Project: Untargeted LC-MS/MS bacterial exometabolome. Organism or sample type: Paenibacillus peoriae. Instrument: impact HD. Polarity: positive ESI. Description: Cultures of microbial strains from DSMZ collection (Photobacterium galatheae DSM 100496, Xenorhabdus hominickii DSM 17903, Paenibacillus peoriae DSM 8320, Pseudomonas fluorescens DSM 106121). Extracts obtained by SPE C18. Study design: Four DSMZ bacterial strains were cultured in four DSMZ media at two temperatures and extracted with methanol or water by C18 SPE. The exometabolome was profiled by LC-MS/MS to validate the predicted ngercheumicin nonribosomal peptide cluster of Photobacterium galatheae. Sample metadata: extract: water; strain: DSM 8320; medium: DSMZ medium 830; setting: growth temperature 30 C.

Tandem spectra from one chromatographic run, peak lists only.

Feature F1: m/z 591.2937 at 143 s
Strong	332.1307	591.2936	223.1334	235.0706	251.1291	424.7108	215.1130	110.0297	588.2912	185.0634
Medium	129.0641	589.2921	474.2480	86.0505

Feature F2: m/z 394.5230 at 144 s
Strong	245.0920	120.0405	110.0291	70.0140	129.0641	223.1315
Medium	130.0109	102.0109	86.0495	217.1089	84.0325	246.0949	83.9965	148.0273

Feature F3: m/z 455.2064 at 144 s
Strong	215.1139
Medium	70.0134	216.1179	169.1020	213.0611	167.0499	102.0115	195.0485	83.9961	241.0616	86.0481
Weak	129.0641	181.0679	245.0913

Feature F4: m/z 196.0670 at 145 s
Strong	132.9213	150.9339
Medium	155.9402	168.9476	173.9532	142.9189	90.9012	138.0293	70.9061	108.9149	152.9704	98.9320	148.9317	111.9427

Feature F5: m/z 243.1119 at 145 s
Strong	86.0487	83.9968	98.9306	134.9592	197.1021	152.9725	116.9462
Medium	200.9898	185.9632	157.9817	162.0233	70.0145	99.9335	139.9668

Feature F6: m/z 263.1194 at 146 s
Strong	120.0410	116.0297
Medium	103.0104	121.0428	116.9460	98.9310	70.0131	83.9975
Weak	152.9726	110.0292	118.0251	86.0492	130.0228	84.0313

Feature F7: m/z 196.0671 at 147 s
Strong	150.9345	132.9200
Medium	72.8863	70.9064	116.9475	168.9485	98.9322	142.9164	129.9550	90.9014	108.9168	133.9220	155.9420	173.9515

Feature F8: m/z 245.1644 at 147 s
Strong	86.0494	83.9968
Medium	132.0646	197.1008	138.0536	139.9645	200.9888	97.9467	134.0598	136.9940	175.9951	185.9622	115.9616
Weak	69.0186

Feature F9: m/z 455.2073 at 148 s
Strong	215.1140	70.0136	136.0383	187.0803	248.0572	129.0643	86.0491	181.0688	213.0642	130.0114	167.0510	183.0833	110.0293
Medium	120.0406

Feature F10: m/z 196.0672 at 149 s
Strong	150.9345	132.9207	168.9493
Medium	148.9376	90.9014	134.9609	98.9332	103.0089	142.9160	138.0291	120.0400	72.8862	116.9468	70.0135

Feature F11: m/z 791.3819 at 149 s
Strong	431.2059	215.1136	187.1160	791.3818	530.2797	316.1365	502.2834	512.2677	217.0576	262.0832	445.1849	244.0709	577.2470	413.1929

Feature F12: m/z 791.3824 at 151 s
Strong	431.2075	215.1137	187.1155	548.2360	512.2689	791.3792	316.1338	502.2825	530.2791	244.0720	413.1941	445.1890	659.3300	262.0840

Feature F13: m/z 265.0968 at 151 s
Strong	120.0408
Medium	116.0294	176.9908	195.0056	121.0445	103.0096	110.0289	158.9778
Weak	70.0123	83.9964	131.0110	91.0086	213.0151	196.0082

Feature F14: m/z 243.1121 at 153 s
Strong	83.9963	86.0491	98.9308	116.9450
Medium	134.9596	176.9918	195.0028	200.9894	132.0639	185.9658	84.9981	197.1001	120.0397	182.9773

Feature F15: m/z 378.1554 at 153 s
Strong	263.1199	248.0590	185.0623	120.0407	70.0139	230.0463	115.9621	343.1175	266.0716	97.9470	204.0642	166.0541	301.0998	212.0337

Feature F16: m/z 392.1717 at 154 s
Strong	181.0674	120.0409	245.0925	70.0138	263.1193	209.0660	148.9893	166.0550	83.9966	136.0388
Medium	279.1146	218.0516	182.0679	102.0107

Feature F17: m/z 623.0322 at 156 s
Strong	623.0324	540.0028	477.9831	558.0149
Medium	475.9878	393.9605	455.9812	413.9695	415.9635	541.0057	331.9392	351.9472
Weak	289.9247

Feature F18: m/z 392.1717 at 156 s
Strong	120.0405	245.0912	181.0677	70.0129	263.1176	209.0658	166.0542	148.9904
Medium	83.9963	86.0495	110.0294	281.0574	102.0110	148.0256

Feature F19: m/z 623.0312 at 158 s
Strong	623.0314	540.0023	477.9827	558.0145
Medium	393.9615	475.9871	455.9806	413.9692	415.9638	541.0057	331.9396	351.9460	457.9763
Weak	353.9410

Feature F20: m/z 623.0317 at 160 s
Strong	623.0323	540.0028	477.9836	558.0144
Medium	475.9875	393.9608	455.9796	415.9637	413.9676	541.0058	331.9395	351.9460	302.1176
Weak	289.9276

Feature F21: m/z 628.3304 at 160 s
Strong	302.1181	228.1104
Medium	303.1224	155.0475	229.1126	401.1946	327.1880	200.1122	86.0486	211.0827	173.0601	357.1661	183.0840
Weak	339.1510

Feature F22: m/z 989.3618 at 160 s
Strong	989.3643	891.3807	774.3013	645.2561	892.3824	475.1758	872.2777	873.3786	417.1896	677.2784	627.2479	546.2413	544.2092
Medium	104.0098

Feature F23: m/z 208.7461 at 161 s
Strong	110.0289	120.0405	156.0428
Medium	83.0119	92.9988	103.0098	162.0710	70.0141	121.0415	175.9944	161.0009	166.0550
Weak	207.0966	111.0324

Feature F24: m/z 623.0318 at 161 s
Strong	623.0318	540.0027	477.9829	558.0132
Medium	475.9878	393.9606	455.9811	415.9632	413.9693	541.0063	331.9403	351.9474
Weak	289.9260	302.1180

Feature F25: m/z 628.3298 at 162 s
Strong	302.1190	228.1109
Medium	303.1211	155.0490	173.0613	200.1119	86.0496	344.1349	229.1150	70.0135	327.1895	211.0820	215.1147	339.1531

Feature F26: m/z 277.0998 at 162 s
Strong	120.0407
Medium	83.9961	98.9320	103.0094	134.9594	116.9447	121.0437	86.0490	152.9715	166.0529	186.0611
Weak	194.9729	131.0103	110.0295

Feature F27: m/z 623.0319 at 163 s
Strong	623.0320	540.0025	558.0139	477.9830
Medium	475.9875	393.9596	455.9805	413.9683	415.9640	541.0048	331.9393	359.1074	351.9480	341.0965

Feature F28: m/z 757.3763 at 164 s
Strong	302.1183	357.1646	339.1526	456.2388	243.1115
Medium	358.1686	428.2406	757.3726	225.0984	303.1221	186.0951	215.1114	411.2201	197.1017

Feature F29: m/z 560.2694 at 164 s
Strong	245.0919	169.0660	141.0668
Medium	120.0415	560.2719	246.0956	316.1510	392.1714	217.1099
Weak	298.1376	317.1526	170.0678

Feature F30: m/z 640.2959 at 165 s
Strong	312.1399	185.1359	330.1520	213.1343	201.0969	428.1350	542.3162	266.1300
Medium	313.1426	640.2971	229.0949	86.0490	429.2274	411.2156

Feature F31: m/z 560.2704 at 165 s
Strong	245.0914	169.0655	141.0663
Medium	120.0404	246.0953	560.2649	392.1729	217.1100	70.0130	316.1500
Weak	170.0694

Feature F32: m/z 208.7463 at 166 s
Strong	120.0409	110.0296
Medium	156.0432	103.0106	121.0439	83.0126	166.0557
Weak	92.9989	70.0138	162.0696	207.0998	149.0242

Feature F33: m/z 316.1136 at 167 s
Strong	188.0418	149.0251	146.0251	159.0591	130.0264	104.9907
Medium	170.0298	132.0429	144.0459	189.0457	83.9968	225.0801	270.1042	118.0262

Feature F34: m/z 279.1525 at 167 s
Strong	120.0408	98.9310	86.0494
Medium	103.0110	152.9739	176.9710	134.9590	116.9471	194.9725	194.9883	121.0440	166.0550	215.0004	212.9828

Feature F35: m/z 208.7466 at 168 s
Strong	120.0407	110.0294
Medium	156.0434	83.0126	162.0692	70.0143	103.0101	121.0412	93.0005	111.0322	166.0541	95.0166
Weak	104.9895	149.0254

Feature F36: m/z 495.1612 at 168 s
Strong	126.0526	172.0488
Medium	120.0399	201.0961	343.1164	136.0403	173.0532	263.1200	264.1251	127.0537	156.0437	181.9971	102.0118	325.1071

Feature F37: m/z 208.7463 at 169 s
Strong	110.0295	156.0437
Medium	83.0124	92.9987	120.0403	70.0135	162.0696
Weak	111.0332	166.0282	154.0389	207.0963	71.0174	82.0052

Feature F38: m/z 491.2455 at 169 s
Strong	263.1198	201.0961	378.1151	86.0490
Medium	264.1219	211.1192	136.0402	126.0521	172.0481	233.1093	120.0408	181.0669	70.0130	166.0560

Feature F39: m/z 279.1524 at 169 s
Strong	120.0412	98.9303	116.9448	134.9576	86.0496	152.9735
Medium	194.9701	191.0547	158.9675	235.0647	212.9861	215.0032	176.9552	107.0071

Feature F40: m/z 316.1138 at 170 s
Strong	149.0253	188.0424	104.9902
Medium	130.0281	146.0247	132.0448	170.0278	159.0587	98.9305	176.9595	86.0490	150.0284	159.0779	292.9668

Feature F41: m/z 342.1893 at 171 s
Strong	197.1014	86.0487	129.0270	83.9957	104.9904	163.0435	153.1051	72.0298	110.0297	116.0299
Medium	84.0323	118.0450	70.0132	229.1304

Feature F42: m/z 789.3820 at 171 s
Strong	327.1526	212.0778	350.1236	328.1547
Medium	435.2191	789.3825	230.0892	463.2140	120.0407	545.2928	213.0801	332.1123	184.0795	351.1275

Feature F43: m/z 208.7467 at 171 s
Strong	110.0291	156.0428
Medium	83.0113	162.0680	82.0035	186.8965	207.0978	174.0732
Weak	92.9999	166.0274	154.0384	70.0141

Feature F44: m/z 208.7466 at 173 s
Strong	110.0298	156.0440
Medium	162.0692	70.0132	163.0912	207.1011	83.0129	111.0304	196.9858	104.9912	93.0046	175.9942
Weak	98.0162	136.0643

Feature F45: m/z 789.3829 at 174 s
Strong	327.1521	212.0782	350.1220
Medium	328.1558	230.0885	184.0797	463.2184	789.3878	351.1216	201.0928	86.0497	332.1133	245.0909	674.3124

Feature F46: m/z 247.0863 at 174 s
Strong	159.0589	146.0251	188.0419	132.0433	130.0270	170.0286	118.0238	142.0297	144.0453
Medium	143.0368	160.0624	115.0135	160.0431	189.0479

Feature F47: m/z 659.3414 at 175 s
Strong	245.0919	489.2296
Medium	217.1093	246.0955	268.1462	70.0136	316.1415	218.1122
Weak	392.1714	387.2284	490.2318	120.0410

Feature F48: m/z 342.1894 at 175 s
Strong	183.0835	86.0493	110.0290	104.9896	132.0648	83.9956
Medium	163.0438	72.0283	138.0543	129.0640	248.0426	197.0987	214.9981	230.0313

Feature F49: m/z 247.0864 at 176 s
Strong	159.0585	146.0248	188.0422	132.0430	130.0266	144.0442	170.0291	118.0251	142.0290
Medium	143.0372	186.9037	133.0469	160.0598	158.0520

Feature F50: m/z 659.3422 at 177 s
Strong	245.0919	217.1095
Medium	489.2274	268.1453	246.0963	316.1504	490.2344	392.1744	169.0646	70.0137
Weak	129.0631	387.2245	659.3422	560.2645

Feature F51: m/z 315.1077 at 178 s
Strong	149.0252	110.0291	104.9905
Medium	98.9317	156.0426	194.9715	86.0484	156.1046	176.9604	120.0417	116.9457	235.0968	292.9673	150.0266

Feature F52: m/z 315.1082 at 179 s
Strong	149.0249	110.0290	104.9907
Medium	156.0442	98.9308	235.0971	150.0277	116.9458	176.9602	212.9860	253.1098	84.0326	194.9727	120.0407

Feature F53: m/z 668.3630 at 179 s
Strong	229.1328	212.0771	440.2419
Medium	622.0297	184.0789	195.0475	343.1873	230.1353	86.0480	337.0918	129.0628	213.0750	201.0952	423.2139

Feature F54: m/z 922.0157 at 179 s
Strong	922.0164
Medium	670.3398	752.3502	324.1401	234.0888	671.3475	850.3291	757.3770
Weak	753.3600	510.2208	217.0586	653.2944	216.0685	919.4186

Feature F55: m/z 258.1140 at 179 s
Strong	98.9311	116.9453	150.9344	134.9586	152.9722
Medium	152.0729	132.9216	194.0926	158.0847	175.9946	99.9330	101.9065	200.9888	110.0262

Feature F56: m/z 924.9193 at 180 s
Strong	922.0152	670.3412	923.0162
Medium	234.0880	671.3391	752.3514	850.3291	757.3760	217.0577
Weak	886.4337	324.1382	758.3759	851.3208	216.0703

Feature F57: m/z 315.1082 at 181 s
Strong	149.0255	110.0283	104.9902	156.0428
Medium	235.0961	212.9879	176.9593	194.9722	116.9452	98.9299	253.1091	150.0273	129.0647	105.9947

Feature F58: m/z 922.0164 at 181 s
Strong	922.0164
Medium	670.3420	234.0881	217.0571	850.3220
Weak	86.0518	671.3391	347.1746	366.1288	752.3431	323.1534	216.0716	757.3762	590.2390

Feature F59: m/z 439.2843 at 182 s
Strong	183.1210	211.1190	116.0301	70.0143	229.1303
Medium	86.0491	326.1957	212.1218	126.0175	439.2813	129.0634	324.2145	279.1258
Weak	110.0291

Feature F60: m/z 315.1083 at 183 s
Strong	149.0252	110.0291	104.9903
Medium	156.0434	150.0292	98.9317	235.0976	212.9903	292.9685	83.0123	176.9624	134.9581	253.1064	194.9742
